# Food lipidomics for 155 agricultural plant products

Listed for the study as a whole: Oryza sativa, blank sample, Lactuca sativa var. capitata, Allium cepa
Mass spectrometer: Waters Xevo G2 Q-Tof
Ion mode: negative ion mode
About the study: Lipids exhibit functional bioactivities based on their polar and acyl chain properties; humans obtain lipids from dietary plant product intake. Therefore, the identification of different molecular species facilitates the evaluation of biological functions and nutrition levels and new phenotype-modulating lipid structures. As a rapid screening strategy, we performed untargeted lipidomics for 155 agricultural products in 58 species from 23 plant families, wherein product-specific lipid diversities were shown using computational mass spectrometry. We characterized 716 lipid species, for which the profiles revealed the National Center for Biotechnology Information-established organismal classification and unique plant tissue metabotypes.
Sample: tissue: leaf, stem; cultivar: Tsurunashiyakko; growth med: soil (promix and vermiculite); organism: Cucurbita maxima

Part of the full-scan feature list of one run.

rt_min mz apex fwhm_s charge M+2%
2.98 400.147 3.8e2 3 - -
2.98 732.245 2.3e2 3 - -
2.99 858.554 4.0e2 2 - -
3.00 257.819 4.8e2 5 - -
3.00 693.450 3.8e2 3 - -
3.00 322.715 4.0e2 4 - -
3.00 694.449 2.8e2 4 - -
3.00 691.429 5.6e2 2 - -
3.00 945.566 3.7e2 2 - -
3.00 162.838 2.2e2 5 - -
3.01 255.821 5.0e2 1 - -
3.01 670.443 3.3e2 3 - -
3.01 910.573 3.2e2 1 - -
3.01 299.865 3.0e2 2 - -
3.01 635.395 2.0e2 4 - -
3.03 958.605 7.3e2 2 1 -
3.03 759.474 3.4e2 3 - -
3.03 838.542 3.3e2 6 - -
3.03 762.259 2.9e2 1 - -
3.03 137.006 2.3e2 7 - -
3.03 693.454 4.9e2 3 - -
3.03 125.039 3.8e2 2 - -
3.03 134.037 2.1e2 5 - -
3.04 691.438 4.5e2 1 - -
3.04 692.444 4.2e2 2 - -
3.04 872.574 2.6e2 1 - -
3.04 162.835 3.0e2 3 - -
3.05 945.582 6.8e2 3 - -
3.05 860.554 2.2e2 1 - -
3.05 320.721 3.8e2 4 - -
3.05 820.537 3.8e2 2 - -
3.05 930.614 1.9e2 2 - -
3.06 842.564 5.0e2 3 - -
3.06 833.543 3.4e2 2 - -
3.06 948.598 3.3e2 2 - -
3.06 137.010 2.9e2 2 - -
3.07 840.533 4.0e2 1 - -
3.07 691.428 4.0e2 2 - -
3.07 162.840 3.2e2 5 - -
3.07 671.472 5.4e2 2 - -
3.07 975.588 2.0e2 2 - -
3.07 991.594 2.7e2 2 - -
3.07 825.488 2.1e2 3 - -
3.07 127.051 2.1e2 2 - -
3.08 956.513 2.4e2 2 - -
3.08 144.881 4.1e2 3 - -
3.08 947.611 3.3e2 1 - -
3.09 669.458 7.8e2 5 - -
3.09 199.806 5.7e2 3 - -
3.09 812.479 4.7e2 3 - -
3.09 843.560 3.6e2 2 - -
3.09 794.504 2.1e2 1 - -
3.09 916.540 2.1e2 2 - -
3.10 832.533 5.8e2 6 - -
3.10 695.468 7.2e2 3 - -
3.11 833.528 6.4e2 3 - -
3.11 158.974 4.9e2 6 - -
3.11 691.436 4.3e2 4 1 -
3.11 816.538 2.5e2 6 - -
3.12 836.523 7.9e2 3 1 -
3.12 671.463 3.3e2 3 - -
3.12 293.176 2.5e2 5 - -
3.12 853.539 2.1e2 4 - -
3.13 633.443 6.4e2 3 - -
3.13 744.496 6.4e2 5 - -
3.13 805.531 2.8e2 4 - -
3.14 734.257 4.8e2 5 - -
3.16 195.808 6.2e2 6 - -
3.16 911.593 2.9e2 4 1 -
3.19 124.055 2.0e2 9 - -
3.20 320.715 3.8e2 8 - -
3.20 757.474 2.5e2 7 - -
3.20 799.476 2.1e2 7 - -
3.24 800.548 6.1e2 7 - -
3.24 932.513 3.5e2 7 - -
3.25 322.715 3.5e2 9 - -
3.25 693.450 3.3e2 9 - -
3.25 943.531 2.9e2 4 - -
3.26 669.450 7.2e2 15 - -
3.26 536.377 5.7e2 5 - -
3.26 612.393 4.3e2 5 - -
3.26 672.479 3.4e2 8 - -
3.26 944.527 3.1e2 4 - -
3.28 801.555 4.0e2 4 - -
3.29 860.574 5.2e2 5 - -
3.29 673.487 3.9e2 3 - -
3.29 820.561 3.7e2 5 - -
3.29 137.010 2.7e2 16 - -
3.30 219.843 6.2e2 4 - -
3.30 693.456 5.5e2 1 - -
3.30 842.581 3.1e2 9 - -
3.31 694.451 3.4e2 5 - -
3.31 320.719 3.3e2 8 - -
3.32 100.932 6.3e2 15 - -
3.32 715.453 5.1e2 5 - -
3.32 759.468 2.7e2 4 - -
3.32 926.319 2.3e2 3 - -
3.34 635.450 6.8e2 7 - -
3.34 1133.604 4.5e2 4 - -
3.34 1188.846 3.0e2 3 - -
3.34 167.877 2.0e2 12 - -
3.35 824.541 5.6e2 6 1 -
3.35 800.550 5.5e2 4 - -
3.35 322.715 4.8e2 6 - -
3.35 1197.878 4.6e2 3 - -
3.35 636.462 3.7e2 5 - -
3.35 736.275 3.6e2 6 - -
3.35 663.456 2.6e2 6 - -
3.35 740.472 2.0e2 6 - -
3.36 614.407 6.7e2 5 - -
3.36 787.505 4.1e2 4 - -
3.36 980.570 3.7e2 7 - -
3.36 979.548 2.7e2 5 - -
3.38 922.573 3.2e2 4 - -
3.41 835.552 6.3e2 3 - -
3.41 199.808 3.2e2 5 - -
3.41 886.555 2.9e2 6 - -
3.41 909.565 2.5e2 6 - -
3.42 948.527 2.1e2 5 - -
3.43 945.541 6.9e2 3 - -
3.43 790.497 4.5e2 4 - -
3.43 694.463 4.2e2 4 1 -
3.44 727.461 5.6e2 4 - -
3.44 567.421 5.5e2 4 - -
3.44 712.492 5.5e2 5 - -
3.44 691.447 4.9e2 5 - -
3.44 720.496 4.7e2 2 - -
3.44 124.048 3.4e2 3 - -
3.44 828.503 3.2e2 3 - -
3.44 788.506 2.2e2 6 - -
3.44 148.052 2.5e2 2 - -
3.45 730.519 7.6e2 2 - -
3.45 691.436 6.4e2 5 - -
3.45 671.466 5.1e2 10 - -
3.45 761.496 2.7e2 6 - -
3.45 106.041 2.3e2 4 - -
3.45 1001.621 2.1e2 4 - -
3.50 148.048 2.0e2 12 - -
3.54 974.575 4.9e2 13 - -
3.54 1561.984 4.1e2 11 - -
3.54 320.714 2.5e2 11 - -
3.54 1023.592 2.2e2 9 - -
3.57 836.551 6.7e2 12 - -
3.60 763.519 6.7e2 7 - -
3.63 485.284 3.9e2 12 - -
3.65 794.519 6.3e2 18 - -
3.65 865.546 2.0e2 8 - -
3.68 109.038 3.8e2 11 - -
3.68 180.842 3.8e2 14 - -
3.74 862.554 5.3e2 10 - -
3.78 816.541 7.6e2 12 - -
3.81 320.715 3.2e2 10 - -
3.81 123.058 3.2e2 17 - -
3.81 158.976 2.2e2 18 - -
3.84 807.532 4.4e2 10 - -
3.84 764.515 3.6e2 10 - -
3.84 144.883 3.4e2 14 - -
3.91 858.532 2.2e2 12 - -
3.94 757.517 4.1e2 10 - -
3.94 1480.038 1.9e2 12 - -
3.97 1471.038 7.7e2 10 - -
3.97 1578.089 5.1e2 6 - -
3.97 772.543 2.1e2 13 - -
4.00 812.531 5.5e2 10 - -
4.07 1444.026 2.5e2 6 - -
4.07 830.560 2.3e2 9 - -
4.10 849.569 7.6e2 10 - -
4.10 839.536 7.2e2 13 - -
4.10 586.459 6.5e2 5 - -
4.10 864.556 5.8e2 5 - -
4.10 699.501 2.0e2 12 - -
4.11 158.975 6.2e2 23 - -
4.11 773.537 5.4e2 9 - -
4.11 968.496 5.1e2 8 - -
4.11 872.602 4.7e2 5 - -
4.11 671.454 2.0e2 13 - -
4.12 1466.042 5.7e2 7 - -
4.15 752.536 6.7e2 10 - -
4.15 322.718 3.2e2 9 - -
4.15 1559.114 2.3e2 6 - -
4.17 1505.066 4.5e2 14 - -
4.17 397.372 3.1e2 9 - -
4.17 662.486 3.0e2 8 - -
4.17 485.286 2.2e2 8 - -
4.21 1560.102 5.0e2 10 - -
4.21 950.498 2.9e2 12 - -
4.21 1001.648 2.3e2 7 - -
4.24 142.885 2.4e2 25 - -
4.26 773.531 6.6e2 6 - -
4.28 1498.062 4.6e2 12 - -
4.28 793.530 3.6e2 7 - -
4.28 100.934 3.1e2 19 - -
4.28 745.497 2.6e2 7 - -
4.28 693.455 2.6e2 13 - -
4.28 868.549 2.5e2 6 - -
4.30 967.496 7.6e2 8 - -
4.30 867.586 3.7e2 9 - -
4.32 1533.113 6.7e2 5 - -
4.32 831.597 4.9e2 6 - -
4.32 867.573 3.9e2 13 - -
